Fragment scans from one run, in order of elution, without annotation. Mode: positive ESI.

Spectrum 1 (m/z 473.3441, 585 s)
115.963   119;
144.998   104;
149.021   59;
173.132   63;
183.068   61;
195.915   59;
221.191   61;
269.242   72;
297.059   112;
331.022   77;
351.200   65;
377.134   80;
389.780   63;
397.304   60;
440.194   65;
443.006   101;
453.239   86;
473.344   999

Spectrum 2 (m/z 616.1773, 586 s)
122.031   108;
162.990   126;
227.116   110;
233.074   125;
296.128   118;
335.129   281;
336.124   138;
337.111   108;
339.196   110;
367.747   111;
379.225   115;
411.965   116;
557.158   270;
558.014   133;
558.168   110;
559.283   106;
614.177   167;
616.175   999

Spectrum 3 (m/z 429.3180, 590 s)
91.056   79;
102.889   98;
133.930   100;
150.137   93;
169.029   107;
188.896   89;
211.997   93;
214.883   79;
217.857   88;
279.894   103;
311.293   116;
324.334   98;
336.189   112;
340.227   122;
382.200   81;
383.172   85;
421.840   86;
429.317   999

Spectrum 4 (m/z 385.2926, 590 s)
80.050   74;
139.013   83;
174.988   76;
179.160   79;
191.964   74;
209.889   76;
211.124   82;
216.036   94;
233.134   75;
254.914   85;
279.997   95;
283.053   116;
290.837   82;
295.055   82;
310.130   107;
344.195   80;
357.234   74;
385.292   999

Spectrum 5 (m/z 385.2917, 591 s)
104.982   109;
121.018   100;
153.002   92;
160.983   103;
168.061   104;
178.171   95;
194.106   115;
221.034   91;
269.044   94;
275.162   101;
280.989   120;
305.035   100;
327.196   95;
332.231   112;
338.166   117;
354.325   106;
357.218   91;
385.291   999

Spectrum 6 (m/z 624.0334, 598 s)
477.990   52;
540.006   154;
558.017   49;
622.030   999

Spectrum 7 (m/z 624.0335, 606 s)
477.988   69;
540.006   144;
558.014   41;
622.029   999

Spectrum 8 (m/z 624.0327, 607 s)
413.977   41;
477.988   75;
540.005   166;
558.017   59;
622.029   999

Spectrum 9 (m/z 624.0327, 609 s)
477.990   74;
540.007   137;
558.017   48;
622.030   999

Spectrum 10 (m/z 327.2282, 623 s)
125.875   127;
133.071   101;
141.963   107;
153.024   107;
186.223   98;
188.233   112;
190.981   98;
215.892   175;
216.899   110;
217.880   145;
230.855   108;
233.896   123;
261.009   96;
264.882   98;
278.088   108;
285.219   111;
309.238   102;
327.230   999

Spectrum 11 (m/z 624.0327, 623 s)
455.988   42;
475.992   44;
477.989   65;
540.005   156;
558.017   53;
622.028   999

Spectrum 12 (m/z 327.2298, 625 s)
107.060   526;
129.084   589;
149.038   544;
157.099   553;
170.986   544;
171.111   535;
175.152   598;
190.981   580;
215.883   874;
222.861   580;
230.863   651;
235.898   535;
245.882   615;
250.073   687;
253.172   535;
261.888   687;
290.200   571;
325.205   999

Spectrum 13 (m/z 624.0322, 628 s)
477.989   57;
540.006   148;
558.015   44;
622.029   999

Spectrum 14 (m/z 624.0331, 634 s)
475.994   47;
477.990   64;
540.005   136;
558.016   51;
622.029   999

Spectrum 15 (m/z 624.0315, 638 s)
475.994   43;
477.989   65;
540.007   133;
558.017   52;
622.029   999

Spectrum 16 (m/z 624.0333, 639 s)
475.993   45;
477.989   68;
540.007   147;
558.016   55;
622.029   999

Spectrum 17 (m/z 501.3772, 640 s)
136.064   185;
152.067   169;
184.051   154;
195.924   154;
201.043   156;
201.130   149;
233.031   154;
271.966   152;
309.224   166;
314.951   159;
319.984   152;
345.886   159;
348.820   149;
377.026   183;
415.175   173;
435.354   152;
464.771   159;
501.377   999

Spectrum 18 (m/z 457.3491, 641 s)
119.082   93;
149.023   89;
149.133   82;
188.006   85;
201.997   89;
223.007   79;
240.023   80;
245.962   93;
290.003   80;
327.041   92;
342.295   93;
342.953   85;
379.764   106;
384.785   103;
414.256   88;
441.338   80;
451.219   85;
457.348   999

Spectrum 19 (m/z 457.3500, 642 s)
114.962   60;
120.091   60;
123.043   74;
123.118   62;
147.014   72;
152.050   62;
154.931   58;
155.040   64;
181.959   63;
259.947   55;
284.080   58;
297.035   57;
304.121   58;
311.297   58;
336.939   59;
384.453   58;
415.370   67;
457.347   999

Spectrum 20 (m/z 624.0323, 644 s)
475.991   41;
477.988   64;
540.005   156;
558.015   61;
622.029   999

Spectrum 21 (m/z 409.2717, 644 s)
94.995   112;
97.060   99;
101.977   111;
111.122   100;
113.000   760;
124.995   102;
141.066   100;
151.015   151;
154.135   102;
157.106   110;
163.150   132;
169.025   999;
188.948   136;
191.099   134;
200.035   102;
233.019   102;
273.930   97;
282.133   123

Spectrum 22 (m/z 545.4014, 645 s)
133.073   141;
146.102   134;
200.936   134;
239.075   129;
264.961   173;
282.992   139;
285.976   177;
287.969   132;
301.154   132;
317.174   134;
344.874   143;
399.232   132;
437.176   134;
463.944   159;
465.852   134;
468.201   139;
494.017   152;
545.399   999

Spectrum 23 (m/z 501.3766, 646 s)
131.090   108;
153.992   95;
184.931   78;
186.071   84;
202.886   76;
243.124   80;
269.122   85;
271.246   77;
283.259   87;
287.929   91;
352.740   81;
406.457   87;
415.189   108;
420.155   81;
434.172   76;
451.200   97;
459.085   94;
501.374   999

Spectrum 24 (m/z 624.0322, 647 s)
393.970   47;
415.971   41;
477.989   60;
540.006   164;
558.020   51;
622.029   999

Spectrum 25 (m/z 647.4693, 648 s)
169.032   84;
184.072   89;
219.082   86;
263.101   77;
303.279   76;
309.172   95;
311.034   93;
327.239   80;
366.137   81;
381.191   80;
396.049   95;
396.136   78;
540.074   85;
559.377   77;
626.096   91;
631.963   120;
644.015   117;
647.470   999

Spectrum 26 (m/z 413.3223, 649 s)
113.001   105;
133.928   38;
134.993   35;
157.001   34;
170.088   35;
202.973   38;
214.959   38;
242.214   34;
243.177   56;
267.107   38;
270.013   40;
275.274   37;
312.199   43;
338.155   36;
351.257   35;
354.112   35;
410.478   36;
413.324   999

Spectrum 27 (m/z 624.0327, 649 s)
475.991   49;
477.989   77;
540.006   179;
558.018   51;
622.029   999

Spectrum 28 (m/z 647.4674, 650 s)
121.099   89;
143.114   102;
166.147   97;
168.975   85;
194.976   88;
269.096   107;
306.848   87;
306.977   85;
311.219   88;
327.231   88;
339.945   99;
365.399   99;
366.270   96;
393.107   88;
424.961   142;
471.960   87;
611.435   87;
647.466   999

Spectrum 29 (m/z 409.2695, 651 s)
113.000   827;
139.021   123;
154.044   95;
154.135   107;
156.893   101;
159.967   105;
168.010   98;
169.026   999;
185.050   104;
192.917   98;
201.040   104;
282.123   92;
294.183   92;
300.103   113;
329.194   114;
339.227   108;
363.218   96;
395.266   93

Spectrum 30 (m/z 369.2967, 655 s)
95.086   87;
103.010   73;
105.070   82;
113.999   73;
117.071   75;
126.968   72;
140.986   72;
173.006   100;
185.169   76;
187.005   76;
217.098   76;
259.172   75;
260.810   73;
321.206   83;
327.228   174;
340.224   90;
345.768   73;
369.296   999

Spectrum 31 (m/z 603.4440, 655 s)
135.025   49;
140.119   45;
144.920   47;
166.032   49;
233.053   50;
283.072   50;
301.139   68;
310.133   45;
326.168   45;
341.321   50;
378.692   56;
442.337   51;
445.906   47;
452.338   46;
503.666   47;
507.035   46;
555.091   46;
603.445   999

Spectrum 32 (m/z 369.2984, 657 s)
118.963   82;
135.123   96;
156.979   117;
160.986   86;
167.109   82;
174.990   134;
178.108   86;
181.137   104;
184.194   86;
192.914   88;
193.052   84;
270.944   115;
290.156   91;
293.187   83;
327.229   203;
328.236   107;
354.692   84;
369.296   999

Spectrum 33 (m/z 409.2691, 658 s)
113.000   764;
123.999   84;
136.999   68;
140.027   70;
151.044   68;
155.018   88;
169.027   999;
169.073   75;
177.014   76;
233.077   76;
261.112   70;
280.133   69;
295.011   88;
300.192   70;
306.803   71;
335.212   71;
339.215   100;
340.220   90

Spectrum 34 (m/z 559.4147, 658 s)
139.041   33;
158.047   33;
198.912   35;
201.133   35;
211.023   31;
273.121   41;
301.150   33;
328.816   32;
330.173   30;
333.195   32;
337.173   44;
368.751   33;
377.984   35;
388.745   39;
445.151   34;
464.990   31;
506.243   32;
559.416   999

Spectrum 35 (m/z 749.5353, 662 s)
147.040   66;
158.099   68;
159.073   60;
170.051   57;
184.079   65;
254.160   84;
262.083   69;
273.210   71;
336.186   58;
395.179   82;
434.185   64;
446.951   58;
457.983   57;
526.888   61;
567.819   67;
571.130   64;
707.368   70;
749.538   999

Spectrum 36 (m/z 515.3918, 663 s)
100.075   34;
145.852   57;
156.893   37;
158.965   34;
188.882   41;
190.929   39;
209.018   34;
222.998   34;
229.865   34;
233.900   34;
245.128   37;
256.950   51;
262.894   34;
277.217   39;
362.196   37;
377.721   34;
468.765   39;
515.389   999

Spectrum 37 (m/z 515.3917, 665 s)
122.051   21;
149.128   21;
164.068   20;
169.029   21;
187.941   21;
195.101   26;
202.890   21;
258.814   20;
261.134   26;
280.929   25;
289.080   21;
306.173   23;
335.216   29;
341.303   31;
414.159   23;
440.212   22;
479.264   23;
515.392   999

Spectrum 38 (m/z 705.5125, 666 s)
102.054   44;
102.978   39;
177.167   34;
184.076   53;
228.064   34;
251.130   37;
296.143   36;
351.249   45;
363.010   34;
365.271   37;
367.184   40;
378.085   36;
447.919   37;
449.128   40;
454.108   34;
473.125   34;
499.922   43;
705.509   999

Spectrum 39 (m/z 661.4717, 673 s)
130.107   18;
141.066   26;
169.191   16;
243.213   16;
259.122   17;
301.139   17;
314.148   18;
319.175   16;
327.217   20;
334.167   31;
351.223   24;
355.228   16;
400.051   18;
449.932   17;
475.234   21;
496.208   16;
512.766   21;
661.470   999

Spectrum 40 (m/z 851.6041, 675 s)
104.057   97;
129.103   137;
134.091   79;
203.023   83;
216.105   83;
269.152   84;
297.045   85;
357.155   84;
363.713   80;
392.153   98;
484.267   91;
621.878   80;
679.318   97;
719.348   91;
739.869   89;
756.905   93;
757.337   101;
851.600   999

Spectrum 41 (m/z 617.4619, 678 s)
212.912   31;
290.929   32;
292.931   29;
316.939   41;
327.239   54;
334.158   42;
337.200   27;
351.969   48;
393.980   46;
415.974   28;
455.997   36;
457.999   33;
475.994   33;
477.991   82;
540.011   114;
557.171   27;
558.018   86;
617.463   999

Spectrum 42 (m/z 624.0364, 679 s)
477.993   67;
540.012   129;
558.020   49;
622.034   999

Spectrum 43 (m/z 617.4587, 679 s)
125.998   17;
245.931   15;
287.942   19;
290.003   23;
337.167   21;
393.974   30;
411.972   17;
413.980   18;
418.975   18;
455.984   39;
467.720   16;
477.986   42;
523.704   16;
540.003   78;
540.086   20;
557.163   19;
558.017   20;
617.458   999

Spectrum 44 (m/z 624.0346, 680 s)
393.969   41;
413.976   51;
455.987   45;
477.989   62;
540.005   186;
558.016   63;
622.029   999

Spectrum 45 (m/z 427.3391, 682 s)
112.998   36;
121.106   39;
135.925   36;
145.099   33;
169.033   41;
181.059   33;
187.007   30;
190.007   32;
221.892   40;
229.160   30;
239.872   36;
243.056   39;
254.940   34;
268.920   32;
285.898   43;
303.078   31;
351.711   33;
427.339   999

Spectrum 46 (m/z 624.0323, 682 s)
477.989   59;
540.006   136;
558.018   43;
622.029   999

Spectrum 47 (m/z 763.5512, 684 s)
120.082   37;
133.083   30;
136.077   31;
179.117   33;
184.075   62;
235.243   30;
237.137   29;
252.237   39;
264.137   30;
266.166   40;
289.185   31;
341.314   32;
369.771   31;
375.732   31;
379.880   30;
398.156   35;
579.282   36;
763.554   999

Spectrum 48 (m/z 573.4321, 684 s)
107.084   47;
133.101   59;
136.066   43;
137.058   43;
139.151   43;
158.988   44;
188.219   47;
207.996   44;
284.281   45;
295.216   42;
308.155   44;
315.979   51;
326.168   52;
339.191   43;
361.999   42;
421.073   41;
482.241   48;
573.431   999

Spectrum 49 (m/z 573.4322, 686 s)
149.016   22;
172.118   20;
173.053   18;
185.007   19;
244.854   17;
265.955   16;
268.864   16;
271.244   17;
287.234   26;
301.882   22;
334.186   37;
337.206   18;
342.316   38;
410.325   17;
425.145   17;
429.159   23;
504.192   22;
573.431   999

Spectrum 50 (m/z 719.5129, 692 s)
148.904   17;
169.195   23;
180.022   17;
184.073   44;
193.945   17;
195.167   17;
201.003   16;
211.019   16;
220.098   16;
242.114   18;
247.867   18;
301.001   20;
302.257   18;
337.003   29;
365.139   17;
449.452   17;
620.661   16;
719.512   999

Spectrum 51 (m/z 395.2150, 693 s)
142.999   363;
153.019   347;
158.994   597;
160.987   331;
170.992   696;
172.987   366;
173.008   722;
174.988   800;
176.983   302;
181.049   321;
184.983   302;
185.007   757;
187.002   289;
189.003   999;
195.063   276;
198.995   282;
199.023   365;
209.080   357

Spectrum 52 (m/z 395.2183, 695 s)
116.969   349;
155.034   260;
158.995   570;
170.994   999;
173.008   519;
174.992   690;
176.984   302;
177.004   306;
184.984   834;
185.009   800;
186.984   273;
189.006   592;
190.999   390;
199.001   385;
203.018   306;
213.042   276;
313.163   399;
331.173   304

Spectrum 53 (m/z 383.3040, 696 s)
149.107   45;
150.017   45;
159.007   43;
162.036   42;
171.006   45;
174.985   44;
175.137   41;
199.031   41;
207.885   47;
224.176   51;
247.825   47;
293.858   49;
313.197   106;
315.004   49;
328.794   44;
331.210   90;
335.831   43;
383.304   999

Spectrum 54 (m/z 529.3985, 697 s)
116.033   12;
245.102   11;
264.301   11;
272.868   11;
305.147   12;
313.013   11;
313.213   10;
319.108   13;
333.270   14;
369.413   11;
381.759   10;
397.742   10;
416.206   10;
455.113   10;
482.338   11;
490.453   11;
527.533   10;
529.399   999

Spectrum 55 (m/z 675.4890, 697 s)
170.197   23;
173.014   23;
203.874   28;
221.241   33;
230.776   29;
257.242   32;
323.198   26;
338.830   26;
356.196   28;
365.322   27;
369.238   36;
377.289   39;
393.716   28;
465.780   27;
481.391   27;
548.594   24;
588.500   24;
675.489   999

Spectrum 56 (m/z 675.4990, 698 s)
105.047   15;
176.010   16;
184.074   24;
215.149   16;
230.025   16;
281.136   14;
300.781   17;
309.028   15;
331.236   15;
336.171   14;
337.282   14;
345.243   19;
350.712   16;
366.232   14;
415.803   17;
655.478   15;
672.480   16;
675.500   999

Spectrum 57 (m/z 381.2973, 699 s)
97.105   605;
105.078   898;
106.994   568;
153.014   623;
163.150   669;
174.991   898;
184.078   999;
229.088   715;
231.051   697;
262.025   586;
273.217   605;
311.137   641;
313.204   687;
314.203   935;
339.238   825;
360.239   798;
363.274   568;
381.298   999

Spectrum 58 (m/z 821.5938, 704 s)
103.058   30;
138.056   26;
184.073   68;
197.069   25;
241.052   24;
283.015   30;
334.183   25;
337.147   29;
343.112   25;
381.012   26;
397.918   34;
397.974   27;
419.101   26;
464.986   25;
496.297   28;
585.235   30;
609.947   29;
821.599   999

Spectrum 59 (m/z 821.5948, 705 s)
133.090   41;
133.108   26;
153.152   29;
169.199   25;
170.194   26;
177.109   25;
186.071   26;
187.013   29;
200.097   26;
204.089   37;
302.281   25;
315.823   26;
336.170   27;
410.080   27;
448.327   27;
602.586   26;
772.911   25;
821.595   999

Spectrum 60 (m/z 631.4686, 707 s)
154.992   13;
214.221   16;
240.033   14;
267.099   14;
286.263   13;
290.167   16;
327.223   39;
332.259   18;
336.183   30;
340.199   13;
347.212   14;
351.247   14;
352.263   14;
354.196   28;
396.081   14;
546.008   14;
588.162   16;
631.471   999

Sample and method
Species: Homo sapiens
MS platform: maXis
Sample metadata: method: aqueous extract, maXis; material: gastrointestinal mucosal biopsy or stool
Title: Human dataset
Tags: Human, Gastrointestinal tract
MassIVE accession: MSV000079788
